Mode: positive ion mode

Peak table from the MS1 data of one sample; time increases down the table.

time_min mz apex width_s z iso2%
15.31 570.490 2.7e1 3 - -
15.31 689.661 2.1e1 6 - -
15.32 632.618 9.0e1 4 - -
15.32 650.655 8.8e1 8 - -
15.32 453.802 1.5e1 3 - -
15.33 565.558 7.8e1 10 - -
15.33 243.891 6.0e1 10 - -
15.33 165.998 4.8e1 6 - -
15.33 628.587 4.6e1 4 - -
15.33 456.454 3.1e1 9 - -
15.33 726.704 1.8e1 5 - -
15.34 496.491 8.4e1 7 - -
15.34 186.983 7.0e1 6 - -
15.35 138.978 4.0e1 6 - -
15.35 507.473 2.8e1 4 - -
15.35 682.646 2.2e1 4 - -
15.35 666.763 2.1e1 5 - -
15.35 256.925 1.6e1 5 - -
15.36 539.561 6.0e1 4 - -
15.36 674.650 4.8e1 4 - -
15.36 633.631 4.6e1 8 - -
15.36 691.696 2.5e1 3 - -
15.36 616.600 7.6e1 5 - -
15.36 144.988 7.5e1 7 - -
15.37 520.485 8.8e1 3 - -
15.37 145.962 5.9e1 14 - -
15.37 700.678 3.8e1 5 - -
15.38 532.490 7.8e1 5 - -
15.38 600.557 6.9e1 9 1 -
15.38 535.518 5.3e1 4 - -
15.38 663.672 4.2e1 5 - -
15.38 631.597 4.0e1 6 - -
15.38 657.612 3.6e1 3 - -
15.39 602.572 8.1e1 14 - -
15.39 591.572 6.8e1 12 - -
15.39 506.475 6.5e1 5 - -
15.39 607.595 5.9e1 4 - -
15.39 115.970 5.4e1 11 - -
15.39 665.687 4.8e1 5 - -
15.39 684.675 3.9e1 6 - -
15.39 325.270 2.7e1 4 - -
15.39 556.461 1.7e1 4 - -
15.40 619.608 5.1e1 8 - -
15.40 675.665 3.4e1 4 - -
15.40 147.938 1.7e1 5 - -
15.41 652.668 5.4e1 4 - -
15.41 615.550 2.6e1 4 - -
15.41 728.713 2.0e1 4 - -
15.42 498.506 7.8e1 12 - -
15.42 609.618 5.7e1 5 - -
15.42 623.629 5.5e1 7 - -
15.42 651.626 3.6e1 7 - -
15.42 466.424 3.2e1 5 - -
15.42 662.654 8.2e1 4 - -
15.42 586.547 8.1e1 6 - -
15.42 513.516 3.4e1 5 - -
15.42 101.011 3.2e1 9 - -
15.42 185.987 1.2e1 8 - -
15.43 546.512 8.0e1 16 - -
15.43 482.488 6.4e1 4 - -
15.43 549.525 5.3e1 7 - -
15.43 699.643 1.9e1 5 - -
15.44 672.641 6.9e1 12 - -
15.44 532.500 6.3e1 5 - -
15.44 484.495 5.3e1 8 - -
15.44 142.995 5.2e1 15 - -
15.44 528.550 4.8e1 5 - -
15.44 137.969 2.2e1 5 - -
15.44 125.979 1.9e1 5 - -
15.45 512.528 9.2e1 9 - -
15.45 648.654 9.2e1 5 - -
15.45 646.632 8.3e1 16 - -
15.46 496.486 9.0e1 4 - -
15.46 520.497 8.5e1 5 - -
15.46 537.530 6.2e1 4 - -
15.46 704.705 4.4e1 9 - -
15.46 697.632 2.5e1 7 - -
15.46 458.483 1.9e1 4 - -
15.46 471.478 1.6e1 4 - -
15.47 549.518 6.6e1 3 - -
15.47 609.616 5.5e1 5 - -
15.47 770.782 1.2e1 3 - -
15.47 610.638 8.7e1 6 - -
15.47 112.520 8.3e1 10 - -
15.47 563.544 7.3e1 6 - -
15.47 656.615 5.6e1 3 - -
15.47 483.467 3.1e1 9 - -
15.47 713.664 2.3e1 4 - -
15.48 582.583 9.1e1 4 - -
15.48 628.603 7.2e1 6 - -
15.48 702.694 4.5e1 7 - -
15.48 712.679 2.6e1 3 - -
15.49 664.660 6.8e1 5 - -
15.49 583.614 5.8e1 5 - -
15.49 537.542 5.2e1 4 - -
15.49 653.684 3.1e1 5 - -
15.50 144.984 7.0e1 4 - -
15.50 470.475 4.2e1 5 - -
15.50 146.985 4.0e1 7 - -
15.51 569.592 4.4e1 4 - -
15.51 657.602 3.3e1 3 - -
15.51 681.636 3.0e1 4 - -
15.52 632.610 9.5e1 5 - -
15.52 582.602 9.0e1 4 - -
15.52 496.495 7.8e1 5 - -
15.52 581.577 5.8e1 6 - -
15.52 226.955 3.1e1 6 - -
15.53 662.667 7.5e1 4 - -
15.53 561.525 5.0e1 6 - -
15.53 573.526 4.2e1 5 - -
15.53 735.776 2.3e1 4 - -
15.53 643.578 1.8e1 6 - -
15.53 532.493 7.3e1 15 - -
15.54 182.968 9.7e1 6 - -
15.54 591.582 7.4e1 5 - -
15.54 603.564 5.1e1 3 - -
15.54 110.020 2.2e1 6 - -
15.54 103.959 1.8e1 6 - -
15.55 595.598 6.6e1 7 - -
15.55 676.667 6.5e1 4 - -
15.55 186.989 5.9e1 9 - -
15.55 661.643 4.5e1 5 - -
15.55 101.014 2.9e1 6 - -
15.55 427.320 2.9e1 5 - -
15.56 633.610 5.4e1 7 - -
15.56 165.997 4.0e1 10 - -
15.56 747.728 1.8e1 5 - -
15.57 553.558 8.6e1 14 - -
15.57 577.568 6.8e1 10 - -
15.57 506.478 6.3e1 4 - -
15.57 535.500 4.8e1 5 - -
15.57 665.690 4.1e1 5 - -
15.57 684.645 4.1e1 7 - -
15.57 226.961 3.6e1 3 - -
15.57 509.502 3.5e1 5 - -
15.57 707.692 1.7e1 6 - -
15.57 224.990 1.6e1 5 - -
15.58 523.511 5.6e1 6 - -
15.58 497.498 3.7e1 5 - -
15.58 696.637 2.9e1 4 - -
15.58 464.452 1.3e1 4 - -
15.58 614.588 7.7e1 3 - -
15.58 551.537 7.3e1 6 - -
15.58 518.464 4.2e1 5 - -
15.58 470.469 4.1e1 5 - -
15.59 339.347 6.3e1 6 - -
15.59 413.278 3.2e1 9 - -
15.59 738.665 1.8e1 5 - -
15.60 546.514 9.2e1 8 - -
15.60 579.571 8.7e1 4 - -
15.60 102.089 1.9e1 5 - -
15.60 501.388 1.4e1 3 - -
15.61 638.649 9.1e1 5 - -
15.61 623.636 7.0e1 5 - -
15.61 583.604 4.5e1 7 - -
15.61 732.740 3.5e1 7 - -
15.62 658.618 6.7e1 6 - -
15.62 671.641 3.2e1 4 - -
15.63 662.676 7.8e1 5 - -
15.63 518.486 5.4e1 6 - -
15.63 681.725 1.7e1 4 - -
15.63 773.760 1.3e1 4 - -
15.64 690.697 7.4e1 6 - -
15.64 468.454 4.2e1 5 - -
15.64 158.971 2.6e1 3 - -
15.64 621.625 6.9e1 13 - -
15.64 101.008 2.4e1 7 - -
15.65 630.594 9.2e1 9 - -
15.65 223.994 5.9e1 5 - -
15.65 675.667 4.2e1 5 - -
15.65 114.018 2.3e1 11 - -
15.65 149.939 1.8e1 4 - -
15.65 707.547 1.6e1 4 - -
15.66 551.548 8.3e1 6 - -
15.66 676.679 7.3e1 8 - -
15.66 672.656 7.1e1 8 - -
15.66 577.557 6.8e1 5 - -
15.66 603.573 6.3e1 7 - -
15.66 100.010 3.6e1 4 - -
15.66 713.669 3.0e1 5 - -
15.68 141.988 7.7e1 12 - -
15.68 633.619 6.6e1 4 - -
15.68 427.296 2.0e1 5 - -
15.69 146.984 4.6e1 8 - -
15.69 689.696 3.9e1 6 - -
15.69 637.647 7.1e1 13 - -
15.69 686.660 5.9e1 4 - -
15.69 145.959 4.5e1 7 - -
15.70 657.612 3.1e1 6 - -
15.70 571.485 2.0e1 7 - -
15.70 100.956 1.4e1 7 - -
15.71 658.637 7.8e1 6 - -
15.71 555.562 7.5e1 8 - -
15.71 558.515 5.6e1 4 - -
15.71 667.672 4.1e1 4 - -
15.72 605.598 7.7e1 5 - -
15.72 494.475 7.3e1 7 - -
15.72 427.368 2.5e1 3 - -
15.73 698.689 4.1e1 4 - -
15.73 497.493 3.7e1 4 - -
